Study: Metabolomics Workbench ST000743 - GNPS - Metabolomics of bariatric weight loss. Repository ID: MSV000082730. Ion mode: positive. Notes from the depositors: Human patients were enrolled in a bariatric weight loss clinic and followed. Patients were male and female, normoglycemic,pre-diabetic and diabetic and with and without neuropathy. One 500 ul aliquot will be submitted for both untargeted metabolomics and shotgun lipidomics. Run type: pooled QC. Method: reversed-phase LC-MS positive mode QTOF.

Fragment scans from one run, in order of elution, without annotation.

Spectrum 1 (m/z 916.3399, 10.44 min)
m/z	RelativeIntensity
610.8719	5
611.8785	49
612.8856	44
613.8925	19
614.8919	2
897.8732	1
913.4181	1
916.3383	100

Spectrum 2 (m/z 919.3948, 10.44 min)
m/z	RelativeIntensity
612.8822	5
613.8914	55
614.8956	100
615.9009	8

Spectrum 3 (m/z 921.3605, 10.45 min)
m/z	RelativeIntensity
611.8609	4
613.8896	17
614.8950	62
615.8934	100
616.8920	79
617.8985	5
902.8785	4
918.7968	5

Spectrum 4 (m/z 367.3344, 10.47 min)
m/z	RelativeIntensity
88.1132	78
89.1159	28
131.0846	2
145.1001	4
147.1173	3
159.1163	8
161.1321	3
173.1301	2
199.1483	4
213.1661	3
227.1753	3
241.1958	3
255.2116	5
367.3362	100

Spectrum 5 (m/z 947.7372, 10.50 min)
m/z	RelativeIntensity
88.1124	86
89.1156	10
577.5242	3
578.5248	5
603.5318	4
930.8069	3
947.7426	100

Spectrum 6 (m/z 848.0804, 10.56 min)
m/z	RelativeIntensity
523.4677	23
547.4877	42
548.4693	30
548.4969	27
549.4907	100
550.4941	53
551.5068	95
573.4709	12
573.5125	12
574.4888	59
575.5020	97
576.5141	32
577.5355	14
830.7493	22

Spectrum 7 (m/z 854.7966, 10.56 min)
m/z	RelativeIntensity
551.4943	2
552.5051	7
553.5060	13
554.5121	14
555.5162	8
577.5204	1
578.5156	6
579.5235	18
580.5268	27
581.5303	18
608.5643	1
837.7858	1
852.1063	1
854.8012	100

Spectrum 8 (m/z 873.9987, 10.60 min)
m/z	RelativeIntensity
573.4891	21
574.4903	19
574.5132	11
575.4988	60
576.5045	100
577.5291	19
578.5347	11
591.5191	21
599.5085	20
600.5063	74
602.5236	26
603.5308	18
856.7360	33
856.7684	13

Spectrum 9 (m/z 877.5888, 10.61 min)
m/z	RelativeIntensity
265.2527	4
339.2876	2
575.5032	27
576.5064	45
577.5173	80
578.5204	100
579.5333	25
580.5370	41
603.5336	66
604.5375	90
605.5512	4
606.5521	8
860.7800	13
875.0001	5

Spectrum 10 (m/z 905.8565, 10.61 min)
m/z	RelativeIntensity
576.5068	4
578.5189	3
601.5197	4
602.5223	20
603.5280	48
604.5347	79
605.5412	100
606.5455	93
607.5565	33
608.5597	28
631.5546	6
632.5622	8
888.8006	20
902.9355	3

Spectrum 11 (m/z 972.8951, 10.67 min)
m/z	RelativeIntensity
88.1130	11
972.8985	100

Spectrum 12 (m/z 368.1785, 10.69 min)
m/z	RelativeIntensity
88.1130	100
89.1157	37
90.1185	10
102.0892	6
102.1225	3
106.0733	3
133.0999	2
149.0245	4
161.1342	7
259.2526	9
287.2895	5
299.2668	7
326.3003	3
333.2757	4

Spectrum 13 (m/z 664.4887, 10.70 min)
m/z	RelativeIntensity
367.3424	3
369.3538	100
495.2647	7
495.2804	4
496.2775	15
551.3469	10
552.3217	6
552.3545	5
607.4028	4
608.3802	9
608.4052	8
629.5336	10
647.5612	5
664.4868	12

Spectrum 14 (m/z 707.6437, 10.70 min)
m/z	RelativeIntensity
59.0631	20
369.3512	22
410.3664	4
690.7039	11
690.7159	2
707.6503	100

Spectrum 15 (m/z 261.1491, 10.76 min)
m/z	RelativeIntensity
98.9738	100
99.9793	34
107.0816	26
139.9980	10
141.0093	40
149.1370	31
244.1559	53

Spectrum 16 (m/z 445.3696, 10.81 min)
m/z	RelativeIntensity
139.0748	5
165.0911	2
185.1202	4
186.1218	3
221.1172	3
307.2948	5
341.0142	9
385.3464	8
403.3629	6
417.3720	10
427.3570	3
428.3606	2
429.0879	9
445.3695	100

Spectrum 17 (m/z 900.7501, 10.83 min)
m/z	RelativeIntensity
577.5165	8
578.5193	2
579.5419	6
599.5026	9
600.5203	2
601.5220	100
602.5322	4
603.5342	58
605.5361	3
605.5649	3
627.5302	5
627.5574	3
883.7805	17
897.9284	3

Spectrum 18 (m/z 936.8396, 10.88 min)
m/z	RelativeIntensity
88.1132	100
591.5735	6
625.5209	3

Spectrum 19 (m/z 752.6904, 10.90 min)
m/z	RelativeIntensity
88.1092	10
102.0922	55
102.1292	23
361.2699	13
369.3426	6
369.3564	8
369.3792	4
370.3591	4
392.2885	10
470.4370	15
470.4622	5
544.8474	4
734.7114	5
752.6927	100

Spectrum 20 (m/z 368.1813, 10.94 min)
m/z	RelativeIntensity
81.0729	2
88.1123	100
89.1151	57
90.1185	6
95.0800	1
102.0872	3
102.1303	2
175.1508	3
214.1611	2
323.3151	9
351.2195	6

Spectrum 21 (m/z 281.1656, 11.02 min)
m/z	RelativeIntensity
57.0720	1
93.0330	2
121.0283	3
122.0315	3
123.0350	4
149.0230	45
150.0261	67
151.0278	100
205.0878	4
206.0896	8
207.0923	19
281.1658	23

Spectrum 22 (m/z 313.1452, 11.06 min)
m/z	RelativeIntensity
88.1119	5
91.0544	100
102.1309	3
105.0303	2
149.0238	93
193.1568	4
205.0867	31
239.0700	8
239.0811	2
269.0276	13
295.2556	5
296.1889	3
296.2021	6
313.1483	50

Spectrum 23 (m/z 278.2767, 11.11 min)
m/z	RelativeIntensity
93.0349	3
98.9748	20
104.9914	1
121.0255	3
121.0331	3
121.0872	2
149.0234	100
158.0125	39
205.0884	19
217.0568	2
218.0328	3
218.0467	2
218.0652	3
218.0794	3

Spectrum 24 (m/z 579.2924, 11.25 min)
m/z	RelativeIntensity
301.1410	100
579.2925	19

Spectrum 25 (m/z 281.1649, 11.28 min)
m/z	RelativeIntensity
65.0404	2
93.0358	1
121.0287	4
122.0322	5
123.0322	4
149.0223	53
150.0265	85
151.0273	100
205.0862	4
206.0882	8
207.0914	18
281.1670	23

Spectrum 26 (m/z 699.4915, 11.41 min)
m/z	RelativeIntensity
429.2300	1
579.5336	14
592.3760	1
601.5156	20
639.1553	3
699.4863	100

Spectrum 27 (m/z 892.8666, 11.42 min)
m/z	RelativeIntensity
563.5475	3
577.5172	8
591.5655	14
593.5876	42
605.5397	3
605.5626	3
619.5983	43
621.6183	6
647.6348	7
827.6781	3
857.7084	3
875.8243	5
875.8587	7
892.8580	100

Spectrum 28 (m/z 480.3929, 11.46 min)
m/z	RelativeIntensity
88.1126	65
89.1154	26
90.1229	3
113.0592	1
167.9939	21
169.9857	1
174.1261	2
207.0358	1
462.2508	14
463.1133	2
463.3718	3
480.3944	100

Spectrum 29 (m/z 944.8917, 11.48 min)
m/z	RelativeIntensity
369.3507	1
575.4988	2
601.5227	5
603.5333	1
645.6168	27
647.6342	29
671.5660	1
671.6331	10
673.6527	3
927.8784	9
944.8842	100

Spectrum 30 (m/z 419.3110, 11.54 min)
m/z	RelativeIntensity
57.0686	6
71.0911	3
85.1005	4
127.1486	27
149.0232	100
275.1664	21
293.1825	75
301.1445	17
358.9480	18
